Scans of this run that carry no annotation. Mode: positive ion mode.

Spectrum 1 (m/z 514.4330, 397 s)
m/z|rel_int [%]
102.032|9
117.053|6
133.039|31
221.057|8
301.111|7
327.094|6
343.151|7
353.104|7
406.107|9
415.111|9
417.087|9
495.210|31
496.212|16
497.178|8
505.683|100
506.184|38
506.682|23
508.166|35
508.662|9
509.166|8
512.231|89

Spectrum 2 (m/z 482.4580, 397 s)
m/z|rel_int [%]
125.086|7
127.103|10
133.038|61
155.045|21
177.050|53
195.051|13
199.053|20
221.059|22
227.157|7
239.068|9
265.069|11
271.167|8
283.074|60
284.075|11
312.133|7
315.179|10
340.084|8
384.100|17
393.102|8
421.208|12
465.212|100
466.216|31

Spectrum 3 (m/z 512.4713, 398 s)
m/z|rel_int [%]
127.057|5
132.991|28
169.075|4
176.985|19
198.980|5
220.980|10
257.065|17
264.979|6
282.975|7
301.058|13
302.067|5
326.969|22
327.972|9
405.958|9
407.045|4
414.468|8
414.966|5
495.038|100
496.042|33
497.043|8
505.503|8
506.005|6

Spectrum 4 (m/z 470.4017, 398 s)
m/z|rel_int [%]
113.051|6
132.991|13
165.973|5
176.985|20
213.066|6
220.983|6
242.987|6
361.968|16
370.979|7
372.946|26
373.449|12
451.041|43
452.043|15
453.014|6
453.501|8
461.509|100
462.009|65
462.510|27
463.985|50
464.485|35
464.985|8
468.058|70

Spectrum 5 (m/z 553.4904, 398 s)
m/z|rel_int [%]
132.992|75
133.992|15
176.987|53
183.081|15
198.984|16
213.072|11
220.980|24
227.071|12
264.978|24
282.971|12
301.056|12
315.068|24
326.966|10
352.965|12
370.964|66
372.969|11
451.046|13
504.952|10
509.038|12
539.035|100
540.033|23
551.897|13

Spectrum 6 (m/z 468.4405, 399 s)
m/z|rel_int [%]
113.091|5
133.039|28
134.042|4
155.044|4
169.133|4
177.049|30
178.051|4
183.146|4
199.056|8
221.060|18
243.065|4
257.155|13
265.070|4
283.074|29
284.078|6
301.167|8
302.170|5
362.095|21
451.202|100
452.204|27
453.207|5
466.218|5

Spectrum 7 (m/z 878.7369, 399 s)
m/z|rel_int [%]
127.101|11
131.023|26
133.038|35
134.046|11
177.051|32
183.146|14
221.059|22
244.980|11
271.170|38
301.106|12
315.172|20
353.086|12
403.202|17
439.118|14
529.160|14
657.131|11
679.175|18
795.267|21
796.279|12
861.310|100
862.310|52
863.313|20

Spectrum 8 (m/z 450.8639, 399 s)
m/z|rel_int [%]
133.039|39
168.047|11
177.049|34
183.146|13
188.037|15
199.054|17
221.059|30
243.063|11
265.071|16
283.071|12
315.180|11
340.089|23
351.077|60
362.090|38
439.665|52
440.169|45
440.669|16
442.146|100
443.146|14
448.178|35
448.678|34
449.173|12

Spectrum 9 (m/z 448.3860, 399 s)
m/z|rel_int [%]
133.039|19
177.048|7
221.058|10
252.068|8
271.166|7
276.057|8
299.140|8
301.167|7
340.089|24
349.100|13
351.076|38
359.068|9
431.155|9
439.668|100
440.170|93
440.668|17
441.172|7
441.680|8
442.144|56
443.144|10
445.185|7
446.144|8

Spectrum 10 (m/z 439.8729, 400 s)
m/z|rel_int [%]
133.038|17
177.047|3
183.145|4
210.040|3
221.059|4
239.063|19
240.067|3
243.062|4
252.079|2
265.073|4
333.068|2
340.088|11
341.088|2
349.099|3
351.075|9
421.203|100
422.206|31
423.206|7
431.155|6
431.664|3
438.223|61

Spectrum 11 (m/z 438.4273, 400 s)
m/z|rel_int [%]
127.145|4
133.085|30
134.086|4
151.097|5
155.096|3
177.112|11
183.210|8
195.122|4
221.137|15
227.236|4
239.148|61
240.153|7
241.153|4
271.263|3
315.292|6
333.298|5
340.210|5
417.245|5
419.463|3
421.351|100
422.354|27
423.359|6

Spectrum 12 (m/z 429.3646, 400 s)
m/z|rel_int [%]
102.064|21
133.085|100
134.086|18
145.015|23
155.097|60
164.028|17
166.083|16
177.113|75
188.106|41
188.135|16
191.169|19
207.052|20
210.115|27
221.134|29
232.126|28
233.127|17
274.175|20
309.182|20
318.196|25
329.184|41
329.923|20
333.337|16

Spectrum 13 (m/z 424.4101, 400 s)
m/z|rel_int [%]
133.085|49
169.194|10
177.112|18
183.210|6
239.151|41
240.155|7
257.243|9
274.185|6
301.276|6
309.191|5
318.197|8
318.685|5
318.787|5
319.191|5
338.122|7
384.235|5
387.297|5
407.338|100
408.340|25
415.248|9
421.348|6
422.361|16

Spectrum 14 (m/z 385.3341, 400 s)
m/z|rel_int [%]
100.989|58
112.997|32
124.081|55
133.087|65
144.077|38
146.096|46
152.063|35
163.027|61
163.967|31
175.097|34
177.112|49
177.163|30
201.142|39
207.048|37
222.141|31
233.066|100
251.076|30
273.169|35
279.159|30
323.179|49
349.184|38
383.333|34

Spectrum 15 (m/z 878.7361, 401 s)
m/z|rel_int [%]
117.091|16
133.084|30
164.079|14
177.109|15
189.080|15
190.117|15
193.115|14
247.929|15
265.158|22
271.261|25
277.099|26
462.239|14
486.267|14
486.359|14
671.864|15
751.522|23
781.536|30
795.545|41
796.559|28
861.610|100
862.620|26
875.257|14

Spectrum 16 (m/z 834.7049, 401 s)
m/z|rel_int [%]
131.066|14
133.086|24
177.111|31
183.214|22
221.138|19
271.258|11
309.186|12
315.288|35
337.104|10
353.213|14
441.259|11
528.909|12
557.403|9
636.387|13
647.983|10
737.506|15
751.513|19
797.792|10
799.348|9
817.587|100
818.597|55
819.603|10

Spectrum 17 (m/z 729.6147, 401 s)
m/z|rel_int [%]
133.085|82
175.095|21
177.112|63
183.209|26
221.138|42
222.140|22
227.239|30
265.166|54
266.164|19
271.260|59
272.269|20
309.190|39
315.290|42
316.292|29
353.214|35
397.244|23
441.273|21
547.334|100
548.335|18
641.479|31
685.511|21
727.440|22

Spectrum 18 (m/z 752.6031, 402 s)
m/z|rel_int [%]
372.230|25
748.561|95
749.303|29
749.572|100
750.579|45

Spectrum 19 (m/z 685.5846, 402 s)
m/z|rel_int [%]
117.090|16
133.085|100
134.087|16
175.096|19
177.112|82
183.211|27
219.121|21
221.137|24
223.155|19
265.162|27
271.262|31
272.270|19
309.188|27
315.289|55
353.214|32
398.252|15
441.282|17
459.275|25
491.386|21
503.306|66
504.306|30
641.488|22

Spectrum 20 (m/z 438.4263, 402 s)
m/z|rel_int [%]
124.079|3
127.146|4
133.086|25
155.102|3
177.113|7
183.211|6
189.165|3
195.121|9
221.137|11
239.149|94
240.154|7
243.153|3
265.164|6
271.263|4
315.291|9
340.212|5
359.325|4
377.319|3
406.262|5
421.352|100
422.354|32
423.358|10

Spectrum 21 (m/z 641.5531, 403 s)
m/z|rel_int [%]
131.069|8
133.085|58
134.091|8
177.112|40
178.117|12
183.217|8
221.138|29
227.235|10
265.162|26
271.262|31
309.193|14
315.291|26
316.294|15
325.198|100
326.202|31
327.206|11
337.104|99
338.106|22
339.113|11
353.220|11
459.281|69
460.280|11

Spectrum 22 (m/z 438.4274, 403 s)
m/z|rel_int [%]
133.085|29
134.088|4
151.097|5
166.089|4
177.111|8
195.124|6
199.131|5
221.139|5
239.149|88
240.150|9
247.091|3
265.161|4
271.262|4
315.287|3
318.195|4
333.302|3
340.728|3
343.125|3
377.326|4
421.353|100
422.355|31
423.354|8

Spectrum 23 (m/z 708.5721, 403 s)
m/z|rel_int [%]
265.155|17
365.136|80
366.142|30
404.157|28
482.268|23
505.321|20
687.525|21
704.535|67
705.451|17
705.547|100
706.557|28

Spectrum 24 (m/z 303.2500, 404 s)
m/z|rel_int [%]
89.021|6
99.013|3
113.057|3
117.017|3
129.967|2
145.086|100
146.090|15
146.992|3
151.047|3
155.111|3
159.102|4
159.135|5
173.081|3
201.149|15
209.190|3
211.083|3
220.995|3
247.158|4
247.185|3
267.185|3
280.882|4
285.272|4

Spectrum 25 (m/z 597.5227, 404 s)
m/z|rel_int [%]
131.072|10
133.087|85
177.111|100
183.212|38
221.139|53
223.142|10
265.165|26
271.263|27
272.264|19
283.172|10
309.189|27
315.289|46
327.204|20
353.220|18
371.230|13
415.253|93
416.259|24
417.263|10
509.403|9
510.400|12
554.435|13
594.392|10

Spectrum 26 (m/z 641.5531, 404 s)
m/z|rel_int [%]
117.092|9
131.067|7
133.086|39
177.111|33
183.211|14
221.137|25
227.235|6
265.164|30
271.263|20
309.191|14
315.290|18
316.293|9
325.198|82
326.202|32
327.200|7
337.106|100
338.109|32
353.216|10
459.279|41
460.285|11
553.424|6
597.459|6

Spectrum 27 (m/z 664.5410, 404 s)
m/z|rel_int [%]
105.034|5
221.143|4
325.196|50
326.200|9
365.136|100
366.139|15
643.492|8
644.478|8
661.518|6
662.535|6

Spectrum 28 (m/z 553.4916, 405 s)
m/z|rel_int [%]
113.134|7
127.148|7
133.085|88
161.116|5
177.111|69
183.209|18
221.138|26
222.142|6
227.236|9
239.149|9
265.164|16
271.263|23
283.172|13
284.175|6
309.192|10
315.288|20
327.199|13
353.216|7
371.227|100
372.229|34
465.374|8
509.417|7

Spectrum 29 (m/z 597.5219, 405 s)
m/z|rel_int [%]
113.132|9
117.092|13
127.150|9
133.086|95
161.122|13
177.112|58
183.209|19
221.138|35
227.233|14
265.166|17
271.264|29
272.265|15
283.181|9
309.189|15
315.288|24
353.218|13
371.229|19
415.253|100
416.259|19
417.260|12
465.375|9
553.428|12

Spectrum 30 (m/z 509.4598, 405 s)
m/z|rel_int [%]
113.132|4
127.147|6
133.086|61
151.103|4
161.113|5
177.112|52
178.115|4
183.208|9
221.137|17
227.231|8
239.147|15
265.163|9
271.265|16
283.171|13
309.093|4
309.184|4
315.289|11
327.200|100
328.203|26
329.203|8
421.347|8
472.288|7

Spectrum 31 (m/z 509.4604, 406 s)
m/z|rel_int [%]
127.147|12
131.070|8
133.085|84
134.092|10
135.089|6
151.101|8
177.112|48
178.120|11
183.215|7
221.138|38
227.236|8
228.238|7
239.147|12
265.166|7
283.174|16
309.183|6
315.288|16
316.292|7
327.202|100
328.206|15
377.324|6
465.376|14

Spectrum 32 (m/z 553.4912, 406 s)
m/z|rel_int [%]
111.117|10
117.089|12
127.147|13
131.069|10
133.085|69
135.101|9
177.112|47
178.114|10
183.209|19
184.216|8
221.136|22
227.234|10
265.164|18
271.263|16
272.263|7
283.176|14
296.699|7
309.192|12
315.290|28
371.228|100
372.230|21
465.388|8

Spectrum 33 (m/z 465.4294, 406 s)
m/z|rel_int [%]
127.147|6
133.086|39
151.098|4
161.120|3
175.149|3
177.113|32
178.118|3
179.000|3
183.211|10
195.122|9
207.059|3
221.136|9
225.128|3
227.238|13
239.151|12
265.166|6
271.261|12
283.175|100
284.178|14
315.290|9
370.341|3
421.347|5

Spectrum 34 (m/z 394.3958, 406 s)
m/z|rel_int [%]
133.085|24
141.162|3
151.095|4
177.113|10
183.214|2
195.123|100
196.126|8
377.325|54
378.330|15
379.335|2

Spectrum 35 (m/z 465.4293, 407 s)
m/z|rel_int [%]
127.151|6
133.086|46
135.103|7
141.167|4
177.113|40
181.195|4
183.210|19
195.124|8
196.128|4
221.139|7
228.247|4
239.146|17
265.166|9
271.262|8
283.175|100
284.182|19
285.173|4
314.182|4
315.290|8
316.295|5
421.352|6
447.243|4

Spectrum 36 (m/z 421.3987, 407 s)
m/z|rel_int [%]
89.059|5
113.134|7
127.148|7
133.086|61
134.093|3
141.162|3
151.095|16
162.053|3
177.112|17
178.116|5
183.211|9
195.122|7
221.139|6
239.148|100
240.153|10
241.158|3
257.180|4
271.266|6
272.268|5
315.301|4
333.301|6
412.731|3

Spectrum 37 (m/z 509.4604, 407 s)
m/z|rel_int [%]
111.115|10
113.134|10
127.147|8
133.086|82
134.090|10
177.113|42
178.115|8
183.212|15
195.119|11
221.138|26
222.154|6
227.236|13
239.150|22
265.166|8
271.258|16
272.261|7
283.173|13
315.292|8
327.201|100
328.205|20
465.371|16
466.378|6

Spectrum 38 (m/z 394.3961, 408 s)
m/z|rel_int [%]
107.070|2
113.130|2
127.145|4
133.086|19
134.089|2
151.097|8
177.111|10
183.208|3
195.122|100
196.126|18
377.326|85
378.328|21
379.334|3

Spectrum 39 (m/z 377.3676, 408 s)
m/z|rel_int [%]
99.110|3
107.073|5
127.147|3
133.085|35
134.089|5
144.077|3
149.063|4
151.095|14
163.077|3
165.025|3
177.111|8
183.208|3
195.122|100
196.122|9
197.125|3
233.075|3
265.171|3
271.267|4
283.169|3
289.264|3
337.134|3
360.985|3

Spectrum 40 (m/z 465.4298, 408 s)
m/z|rel_int [%]
97.100|8
117.087|10
131.066|14
133.086|44
162.119|8
166.102|9
177.112|56
178.114|11
183.213|11
184.212|10
195.120|15
221.136|12
239.148|27
243.144|8
265.163|11
271.262|16
283.174|100
284.176|20
315.285|17
400.335|8
421.348|12
463.289|10

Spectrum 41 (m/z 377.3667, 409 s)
m/z|rel_int [%]
105.034|4
127.147|4
133.086|32
133.114|4
134.091|5
136.103|4
141.166|7
149.023|4
151.097|11
171.134|4
177.113|15
178.114|5
195.122|100
196.126|14
197.132|4
263.138|4
271.277|4
273.066|4
282.086|4
296.073|4
301.126|4
337.214|4

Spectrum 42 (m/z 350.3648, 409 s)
m/z|rel_int [%]
89.062|3
107.067|3
111.117|3
112.929|3
113.132|5
127.149|3
128.153|3
133.085|15
133.107|2
141.163|2
151.096|100
151.142|4
152.098|10
162.970|4
164.143|4
183.210|6
281.068|4
285.254|4
318.698|3
324.933|5
333.301|34
334.300|8

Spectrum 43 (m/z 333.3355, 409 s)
m/z|rel_int [%]
90.063|5
105.032|32
106.037|4
127.146|4
133.086|7
135.117|6
149.060|100
150.062|20
151.071|5
151.096|35
202.173|6
209.146|5
253.137|5
265.102|6
266.065|5
281.118|6
286.094|7
297.707|6
326.196|5

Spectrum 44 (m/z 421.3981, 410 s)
m/z|rel_int [%]
97.101|9
100.991|4
113.132|6
127.148|12
133.086|34
134.095|5
177.111|17
183.078|5
183.207|18
195.120|5
195.142|6
217.102|5
234.072|5
239.148|100
240.154|22
271.263|5
299.167|6
315.291|5
341.073|5
351.894|6
379.267|5
389.318|5

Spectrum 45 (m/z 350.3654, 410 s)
m/z|rel_int [%]
99.055|5
105.037|5
112.115|6
113.134|5
122.045|4
133.085|26
138.962|5
141.157|8
151.096|100
152.099|14
177.115|6
183.209|9
197.013|4
217.146|8
232.014|5
288.105|6
304.108|5
312.177|5
312.729|5
333.299|23
334.307|5
336.298|5

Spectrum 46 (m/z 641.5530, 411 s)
m/z|rel_int [%]
117.092|22
131.070|28
133.086|100
177.111|91
178.113|25
183.209|58
184.213|25
221.138|66
265.165|26
271.260|24
315.291|50
316.298|19
325.200|65
327.199|21
337.107|52
359.311|24
398.255|27
415.253|21
459.276|90
461.284|19
597.464|32
623.424|19

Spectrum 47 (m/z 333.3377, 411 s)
m/z|rel_int [%]
105.033|36
133.084|14
144.077|5
145.098|4
149.059|100
150.059|9
151.063|5
151.095|18
152.105|6
161.090|4
175.021|5
204.137|4
214.940|4
225.140|5
241.068|4
249.067|4
257.244|5
281.072|5
283.825|7
292.961|5
308.894|5
323.687|5

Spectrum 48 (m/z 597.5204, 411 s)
m/z|rel_int [%]
133.085|69
177.112|48
178.111|10
183.211|54
219.128|21
221.138|68
223.154|10
227.236|11
239.157|12
265.166|25
271.263|11
283.172|16
309.195|14
311.215|14
315.293|28
316.288|12
371.233|18
397.228|11
415.253|100
416.259|25
417.266|11
421.353|11

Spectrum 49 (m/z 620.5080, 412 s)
m/z|rel_int [%]
117.070|60
133.086|69
169.067|77
179.113|60
221.143|66
235.806|63
319.231|69
337.101|74
338.111|63
374.262|83
418.267|80
429.956|74
436.220|74
465.274|63
473.294|83
538.426|60
569.869|71
601.634|66
617.054|71
617.489|83
618.358|66
618.483|100

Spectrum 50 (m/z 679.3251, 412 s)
m/z|rel_int [%]
184.888|2
207.057|2
229.186|3
249.092|2
251.082|2
263.206|3
297.124|2
300.034|2
310.970|2
322.204|3
337.105|40
338.106|14
338.834|3
362.255|2
365.134|100
366.138|23
367.139|4
486.503|3
515.407|2
667.465|2
676.396|3
677.481|16

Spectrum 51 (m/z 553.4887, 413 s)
m/z|rel_int [%]
131.069|10
133.085|50
134.088|11
141.160|7
177.111|52
183.210|26
184.213|9
221.136|24
265.167|14
268.187|8
271.264|26
283.171|9
296.205|8
316.291|9
327.201|10
341.187|8
360.321|8
371.225|100
372.229|18
394.834|8
431.289|8
509.415|8

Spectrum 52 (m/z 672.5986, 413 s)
m/z|rel_int [%]
108.087|25
115.114|64
117.087|21
149.059|23
163.075|19
164.071|19
165.076|24
173.152|89
227.122|32
231.197|78
233.171|23
235.031|23
235.144|19
355.285|23
363.232|23
365.139|23
371.732|21
388.194|23
484.344|26
627.304|23
655.495|100
656.490|45

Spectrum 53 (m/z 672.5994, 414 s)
m/z|rel_int [%]
105.035|17
115.109|48
117.090|37
148.936|23
149.061|27
163.075|31
173.155|100
174.155|40
175.133|55
231.194|76
232.193|27
233.177|31
289.236|43
291.214|18
337.106|25
347.276|25
355.285|31
405.335|25
463.357|27
464.362|20
655.502|85
656.507|38

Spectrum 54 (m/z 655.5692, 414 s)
m/z|rel_int [%]
97.066|15
115.113|66
117.092|17
133.086|50
135.112|16
173.153|100
183.212|20
231.196|33
233.173|36
241.192|25
315.285|19
337.107|19
338.107|67
339.106|20
347.273|20
365.132|38
397.243|17
441.268|18
459.281|30
460.305|20
639.385|21
641.484|62

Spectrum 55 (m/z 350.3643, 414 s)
m/z|rel_int [%]
89.059|3
91.057|3
107.077|3
119.081|3
123.078|4
133.087|14
151.097|100
152.101|12
152.122|3
183.209|6
195.015|4
197.033|4
332.260|4
333.297|10
334.308|3

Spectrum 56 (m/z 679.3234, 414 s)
m/z|rel_int [%]
125.102|3
164.117|2
213.110|2
227.127|2
325.209|3
336.229|2
337.104|43
338.105|11
340.219|2
365.137|77
366.138|20
366.339|2
367.145|4
447.290|4
456.363|3
490.023|2
508.036|2
509.180|2
519.324|3
602.454|3
636.285|2
677.484|100

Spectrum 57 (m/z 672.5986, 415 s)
m/z|rel_int [%]
115.112|49
117.092|21
163.077|13
173.153|100
174.155|17
175.134|10
231.195|79
232.198|9
233.172|17
233.197|8
251.188|10
289.233|28
291.222|10
337.105|12
347.277|13
355.275|10
356.282|15
357.286|9
365.129|9
405.315|12
655.501|49
656.503|35

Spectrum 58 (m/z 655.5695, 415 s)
m/z|rel_int [%]
115.110|39
133.084|15
159.136|15
173.153|75
175.134|24
177.114|50
231.193|21
233.172|25
249.214|14
289.237|25
311.256|18
337.103|61
338.111|75
339.109|18
359.318|15
365.136|34
366.978|13
371.220|13
415.258|15
459.280|42
641.482|100
642.485|43

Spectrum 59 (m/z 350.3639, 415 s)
m/z|rel_int [%]
107.069|4
113.130|4
119.090|5
133.085|19
150.974|3
151.096|100
152.100|19
183.211|3
196.038|4
197.008|4
197.930|4
212.136|5
241.068|4
243.144|4
271.261|3
285.946|4
302.232|5
313.295|4
333.294|26
334.299|8

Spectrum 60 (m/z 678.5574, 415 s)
m/z|rel_int [%]
107.044|4
123.084|3
179.111|4
187.133|4
213.122|3
261.107|3
280.945|4
335.151|3
337.105|64
338.108|25
339.110|5
341.066|4
364.245|3
365.137|100
366.138|48
452.193|3
483.308|4
488.330|4
493.362|5
586.250|4
621.319|3
675.529|4

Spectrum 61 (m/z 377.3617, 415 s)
m/z|rel_int [%]
113.134|6
133.086|38
141.167|6
149.055|7
151.097|5
177.112|23
183.213|7
195.123|100
196.124|6
197.124|6
271.260|7
312.167|7
325.217|8
337.100|5

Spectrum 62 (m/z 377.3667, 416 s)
m/z|rel_int [%]
107.069|6
111.115|6
113.132|6
125.133|8
127.146|11
133.085|36
134.087|10
150.066|6
177.112|16
194.804|5
195.123|100
196.123|12
213.988|8
271.269|13
271.872|5
281.236|4
308.052|6
309.149|6
311.015|6
324.711|5
333.297|11
337.109|7

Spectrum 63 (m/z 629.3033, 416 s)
m/z|rel_int [%]
105.033|100
163.075|63
173.132|41
191.092|45
215.179|41
219.932|67
221.113|55
261.106|98
263.116|49
297.913|49
325.700|43
332.706|53
337.102|84
339.115|73
390.212|45
435.266|47
469.344|43
549.680|49
591.233|43
611.462|76
612.474|67
619.897|43

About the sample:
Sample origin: Homo sapiens
Instrument: maXis
Study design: Skin swabs from two human subjects were collected over a grid of body sites and time points to map molecules across the skin surface. Beauty products, chemical standards, cosmetic ingredients, human cells and microbe extracts were run as references for molecular networking.
Material: skin swab
Study: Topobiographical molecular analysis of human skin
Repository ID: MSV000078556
